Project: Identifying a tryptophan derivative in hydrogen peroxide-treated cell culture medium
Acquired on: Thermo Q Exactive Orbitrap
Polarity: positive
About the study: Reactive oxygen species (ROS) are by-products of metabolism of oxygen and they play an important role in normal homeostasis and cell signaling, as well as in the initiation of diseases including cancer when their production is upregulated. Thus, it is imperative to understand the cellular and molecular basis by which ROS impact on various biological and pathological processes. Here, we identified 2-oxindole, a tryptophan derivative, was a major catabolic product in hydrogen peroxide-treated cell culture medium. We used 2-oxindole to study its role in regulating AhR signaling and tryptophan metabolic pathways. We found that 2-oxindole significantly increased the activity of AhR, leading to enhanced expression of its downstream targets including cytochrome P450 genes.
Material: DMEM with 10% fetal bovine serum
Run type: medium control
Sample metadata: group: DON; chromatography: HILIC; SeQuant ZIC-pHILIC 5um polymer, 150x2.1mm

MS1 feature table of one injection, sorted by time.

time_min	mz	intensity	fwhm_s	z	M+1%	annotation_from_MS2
11.03	156.0763	8.4e7	16	1	7	histidine, C6H9N3O2 [M+H]+
11.03	165.0875	8.3e7	15	-	-
11.03	110.0714	1.1e7	15	1	4	C5H8N3+
11.03	118.0792	1.0e7	14	-	-
11.03	164.0844	3.4e6	14	-	-
11.03	268.1016	1.4e6	9	1	7
11.03	83.0609	1.2e6	32	-	-
11.03	164.0907	1.1e6	14	-	-
11.03	157.0736	6.9e5	12	1	6
11.03	104.0709	5.1e5	17	-	-
11.03	95.0608	4.9e5	15	-	-
11.05	178.0582	1.2e6	16	-	-
11.08	187.0693	1.2e6	16	-	-
11.11	148.0399	2.4e6	6	-	-
11.13	146.0922	3.5e6	12	1	4
11.15	148.1060	3.6e6	7	-	-
11.18	170.0548	1.6e7	15	1	4
11.18	148.0400	5.0e6	18	1	5
11.18	186.0286	8.7e5	15	-	-
11.18	152.0444	8.3e5	15	-	-
11.18	147.9745	7.7e5	16	-	-
11.18	130.0233	5.7e5	9	1	16
11.20	147.0763	1.1e7	15	-	-	Glutamine, C5H10N2O3 [M+H]+
11.20	131.0191	2.5e6	10	1	5
11.20	149.0703	1.3e6	13	-	-
11.20	317.1202	9.7e5	12	1	13
11.20	152.0927	9.6e5	15	-	-
11.20	85.0274	5.8e5	9	-	-
11.22	148.0729	4.8e8	14	1	6
11.22	131.0467	2.2e8	14	1	5
11.22	130.0498	5.2e7	16	-	-
11.22	85.0419	4.5e7	14	1	4
11.25	172.0729	1.2e7	14	1	4
11.25	102.0682	5.3e6	14	1	3
11.25	148.1055	5.3e6	10	1	5
11.25	131.0739	2.6e6	14	-	-
11.25	85.0560	6.5e5	12	-	-
11.27	148.0413	1.9e6	6	1	12
11.27	295.1385	1.4e6	12	1	12
11.27	147.9750	1.3e6	6	-	-
